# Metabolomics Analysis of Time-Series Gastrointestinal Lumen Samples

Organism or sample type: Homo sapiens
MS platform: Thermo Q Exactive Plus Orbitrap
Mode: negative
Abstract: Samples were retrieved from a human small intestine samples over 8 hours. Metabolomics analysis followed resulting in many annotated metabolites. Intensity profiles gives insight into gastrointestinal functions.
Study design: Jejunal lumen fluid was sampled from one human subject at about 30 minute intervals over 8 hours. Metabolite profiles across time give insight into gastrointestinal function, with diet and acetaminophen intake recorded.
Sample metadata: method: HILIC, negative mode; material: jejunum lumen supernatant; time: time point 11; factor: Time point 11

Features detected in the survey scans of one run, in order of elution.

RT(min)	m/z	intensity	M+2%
6.16	232.9300	1.1e5	-
6.16	215.0315	3.3e5	-
6.16	100.9320	3.1e5	-
6.16	159.0283	2.3e5	-
6.16	443.1544	2.1e5	-
6.16	243.0499	1.6e5	-
6.17	89.0228	7.2e5	-
6.17	443.1906	1.4e5	-
6.17	275.1030	1.1e5	-
6.17	595.3854	1.1e5	-
6.18	337.0917	3.5e5	-
6.18	187.9404	3.2e5	-
6.18	191.0547	2.4e5	-
6.18	363.1637	1.6e5	-
6.18	421.1868	1.2e5	-
6.19	480.2950	2.1e5	-
6.19	495.2947	1.3e5	-
6.19	263.6273	9.1e4	-
6.20	132.8662	5.0e5	-
6.20	493.2427	4.6e5	-
6.20	423.2335	1.1e5	-
6.20	140.9844	9.1e4	-
6.20	279.1470	4.0e5	33
6.20	487.3485	3.5e5	-
6.20	241.0707	2.1e5	-
6.20	61.9868	1.8e5	-
6.20	60.7922	1.4e5	-
6.20	384.0980	1.2e5	-
6.20	311.1578	1.0e5	-
6.20	60.7932	8.9e4	-
6.20	244.1676	8.8e4	-
6.21	89.0228	6.4e5	-
6.22	263.0794	1.9e5	-
6.22	471.2807	1.9e5	-
6.22	455.2133	1.1e5	-
6.22	572.3245	9.6e4	-
6.22	328.1608	5.8e5	-
6.22	340.2228	9.3e4	-
6.22	433.2446	8.7e4	-
6.22	181.0703	8.5e4	-
6.23	532.2882	1.2e5	-
6.24	692.4104	2.6e5	-
6.24	191.0182	1.6e5	-
6.24	527.2942	1.2e5	-
6.24	465.4931	2.8e5	-
6.24	564.2261	2.3e5	-
6.24	652.3329	1.5e5	-
6.24	465.4805	3.0e5	-
6.24	304.2077	1.3e5	-
6.25	116.3282	5.5e5	-
6.25	500.2769	2.1e5	-
6.25	116.5764	1.8e5	-
6.26	644.3450	3.3e5	-
6.28	287.6106	3.4e5	-
6.28	526.2464	2.9e5	-
6.28	262.6193	1.8e5	-
6.28	122.0845	2.1e5	-
6.28	304.2075	1.4e5	-
6.29	128.8212	5.1e5	-
6.29	129.0721	8.6e4	-
6.29	514.4891	6.7e5	-
6.29	128.8243	2.7e5	-
6.30	239.0761	1.0e5	-
6.30	446.2888	9.7e4	-
6.30	511.0813	8.7e4	-
6.30	496.2719	9.3e4	-
6.31	284.9699	1.1e5	-
6.32	162.8375	2.8e5	-
6.32	160.8404	2.5e5	-
6.32	169.8326	8.4e4	-
6.32	132.8662	5.4e5	-
6.32	448.3054	3.7e5	-
6.32	269.0657	1.1e5	-
6.32	116.0238	9.1e4	-
6.33	89.0228	5.3e5	-
6.33	185.0440	1.9e5	-
6.33	288.6186	1.5e5	-
6.33	116.9269	1.2e5	-
6.34	288.1123	1.5e5	-
6.34	340.2227	2.1e5	-
6.34	500.2766	1.1e5	-
6.34	328.1608	1.1e5	-
6.34	257.0656	9.3e4	-
6.35	89.0228	5.1e5	-
6.35	261.0871	1.8e5	-
6.35	132.8662	4.8e5	-
6.35	550.2438	1.1e5	-
6.36	316.1656	2.1e5	-
6.36	531.2613	1.1e5	-
6.36	132.0652	1.1e5	-
6.37	184.0792	1.5e5	-
6.38	89.0228	5.5e5	-
6.38	431.2285	2.6e5	-
6.38	100.9320	2.8e5	-
6.38	425.2755	1.2e5	-
6.39	61.9868	9.9e4	-
6.40	199.0598	2.0e5	-
6.40	267.0726	4.2e5	-
6.40	387.2025	1.2e5	-
6.40	170.9954	1.2e5	-
6.41	216.0865	2.1e5	-
6.41	288.6088	1.1e5	-
6.41	157.0351	1.7e5	-
6.41	275.1127	1.5e5	-
6.41	140.9845	9.2e4	-
6.43	500.2665	3.4e5	-
6.43	519.0764	2.1e5	-
6.43	757.2712	1.9e5	15
6.43	215.0548	1.2e5	-
6.43	128.0337	8.9e4	-
6.44	132.8662	5.3e5	-
6.44	439.2071	5.2e5	4
6.44	100.9320	3.0e5	-
6.44	61.9868	1.5e5	-
6.45	261.1269	7.5e5	6
6.45	567.3159	8.4e4	-
6.45	200.0551	1.7e5	-
6.46	289.6163	2.8e5	-
6.46	162.8376	2.6e5	-
6.46	498.2877	1.7e5	-
6.47	160.8405	2.4e5	-
6.47	600.2269	1.4e5	-
6.47	636.2977	1.0e5	-
6.47	132.8662	5.1e5	-
6.47	462.2848	2.1e5	-
6.47	61.9868	1.5e5	-
6.48	348.1916	1.3e5	-
6.48	215.0315	1.1e5	-
6.48	203.0660	1.0e5	-
6.49	530.2779	1.4e5	-
6.50	116.9269	2.5e5	-
6.50	329.0635	1.1e5	-
6.50	339.0919	1.0e5	-
6.50	182.0266	3.6e5	4
6.50	331.0667	1.5e5	-
6.50	369.1071	1.0e5	-
6.50	467.2633	1.6e5	-
6.51	129.0177	1.2e5	-
6.52	555.1702	3.9e5	7
6.52	100.9320	3.2e5	-
6.52	140.9845	9.8e4	-
6.52	210.0759	9.6e4	-
6.53	65.0129	2.4e5	-
6.53	627.1851	2.3e5	11
6.53	327.0621	1.1e5	-
6.53	358.9999	9.2e4	-
6.53	446.1111	9.1e4	-
6.53	405.2229	5.3e5	4
6.53	353.9972	1.1e5	-
6.53	462.1756	1.1e5	-
6.53	478.2179	1.1e5	-
6.54	295.0514	6.4e5	36
6.54	322.0703	1.6e5	-
6.54	64.7683	9.5e4	-
6.56	368.1056	6.7e5	-
6.56	334.1220	2.5e5	-
6.56	425.1917	1.6e5	-
6.56	232.9300	1.2e5	-
6.56	575.1790	8.4e4	-
6.56	441.1184	1.6e5	-
6.56	381.0485	1.6e5	-
6.56	443.1545	1.3e5	-
6.56	340.2229	1.0e5	-
6.57	553.3003	2.1e5	-
6.57	61.9868	1.7e5	-
6.57	549.1459	2.2e5	-
6.57	140.0085	9.6e4	-
6.57	522.2819	9.0e4	-
6.58	363.0797	1.3e5	-
6.59	435.1870	1.2e5	-
6.60	187.9404	3.8e5	-
6.60	565.3002	3.1e5	8
6.60	520.2665	2.7e5	-
6.61	116.9269	2.9e5	-
6.61	115.9191	1.5e5	-
6.61	129.0177	1.5e5	-
6.61	481.2428	1.3e5	-
6.61	233.0655	9.1e4	-
6.61	496.2668	1.9e5	-
6.61	555.1705	8.4e4	-
6.62	253.0707	1.2e5	-
6.62	189.0292	1.6e5	-
6.62	193.0353	1.0e5	-
6.63	611.3786	3.7e5	9
6.63	116.9269	2.8e5	-
6.63	115.9191	1.5e5	-
6.64	142.0242	4.8e5	-
6.64	574.3232	3.8e5	7
6.64	266.0886	3.0e5	-
6.64	599.3190	2.9e5	-
6.65	596.1468	4.9e5	-
6.65	144.9219	1.1e5	-
6.66	457.0808	5.6e5	4
6.66	140.0086	3.7e5	-
6.66	100.9320	3.3e5	-
6.66	97.0027	1.9e5	-
6.66	229.0334	1.3e5	-
6.66	440.2500	1.9e5	-
6.66	597.3033	1.1e5	-
6.67	116.9269	3.3e5	-
